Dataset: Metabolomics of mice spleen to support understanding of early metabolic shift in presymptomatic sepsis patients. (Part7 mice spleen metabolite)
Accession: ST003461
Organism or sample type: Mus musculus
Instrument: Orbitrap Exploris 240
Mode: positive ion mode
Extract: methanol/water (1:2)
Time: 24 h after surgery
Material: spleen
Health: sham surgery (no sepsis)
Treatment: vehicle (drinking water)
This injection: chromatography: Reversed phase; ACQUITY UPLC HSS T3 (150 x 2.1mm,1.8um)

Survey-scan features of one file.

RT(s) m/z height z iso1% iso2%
411 761.895 5.6e5 - - -
411 605.320 4.9e5 - - -
411 302.207 4.5e5 - - -
411 141.091 4.0e5 - - -
411 816.704 3.9e5 - - -
411 705.357 3.7e5 3 101 -
411 317.126 3.4e5 - - -
411 707.422 3.2e5 - - -
411 232.154 3.1e5 - - -
411 159.102 2.6e5 - - -
411 123.080 2.5e5 - - -
411 816.955 2.4e5 - - -
411 211.133 2.3e5 - - -
412 602.259 2.2e6 1 35 -
412 675.328 1.4e6 2 73 -
412 709.623 1.1e6 2 49 -
412 500.356 9.2e5 - - -
412 487.259 8.0e5 2 61 -
412 709.372 7.1e5 2 105 -
412 173.117 5.4e5 - - -
412 359.229 3.7e5 - - -
412 623.318 2.6e5 3 104 -
412 744.428 2.4e5 - - -
412 945.830 2.4e5 - - -
412 693.113 2.3e5 - - -
412 172.133 2.2e6 1 9 -
412 226.141 1.1e6 - - -
412 155.107 1.1e6 1 9 -
412 342.239 1.1e6 1 19 -
412 194.115 7.0e5 - - -
412 652.412 6.9e5 - - -
412 326.709 4.3e5 - - -
412 787.053 4.1e5 - - -
412 109.101 3.9e5 - - -
412 786.851 3.6e5 - - -
412 320.160 2.7e5 - - -
412 600.348 2.4e5 - - -
412 683.728 2.2e5 - - -
413 773.907 1.8e6 2 56 -
413 316.166 1.5e6 - - -
413 773.656 1.2e6 2 134 -
413 343.165 9.1e5 - - -
413 564.642 6.0e5 3 73 -
413 655.878 5.7e5 3 72 -
413 656.046 5.6e5 - - -
413 619.528 4.8e5 - - -
413 846.962 4.3e5 - - -
413 520.764 3.1e5 - - -
413 619.127 3.0e5 - - -
414 352.166 1.2e6 - - -
414 695.704 4.1e5 - - -
414 364.223 3.8e5 - - -
414 581.354 3.5e5 - - -
414 787.254 2.3e5 - - -
414 267.132 2.1e6 - - -
414 200.128 1.4e6 - - -
414 547.266 7.7e5 - - -
414 140.107 4.5e5 - - -
414 411.200 3.8e5 - - -
414 274.137 3.8e5 - - -
414 389.218 2.9e5 - - -
414 687.386 2.8e5 - - -
414 241.068 2.8e5 - - -
414 727.383 2.4e5 - - -
414 691.904 2.3e5 - - -
415 564.282 1.0e6 - - -
415 331.163 1.0e6 - - -
415 696.439 5.4e5 - - -
415 348.723 5.0e5 - - -
415 548.327 4.8e5 3 90 -
415 357.236 4.6e5 - - -
415 599.355 3.6e5 - - -
416 608.681 1.8e6 3 103 -
416 283.142 1.4e6 - - -
416 865.634 1.1e6 - - -
416 72.081 1.1e6 - - -
416 731.724 9.4e5 3 81 -
416 865.434 9.0e5 - - -
416 848.229 5.6e5 - - -
416 848.028 4.2e5 - - -
416 848.429 4.1e5 - - -
416 185.165 3.5e5 - - -
416 373.245 3.1e5 - - -
416 866.235 2.7e5 - - -
416 374.229 2.0e5 - - -
416 865.835 9.7e5 - - -
416 842.429 9.2e5 - - -
416 842.629 8.6e5 - - -
416 842.830 5.7e5 - - -
416 866.036 5.6e5 - - -
416 843.029 4.5e5 - - -
416 679.346 4.4e5 - - -
416 825.425 4.0e5 - - -
416 825.223 4.0e5 - - -
416 721.529 3.9e5 - - -
416 825.023 3.6e5 - - -
416 701.328 3.3e5 - - -
416 702.191 2.9e5 2 77 -
416 721.865 2.3e5 - - -
417 607.923 2.1e6 - - -
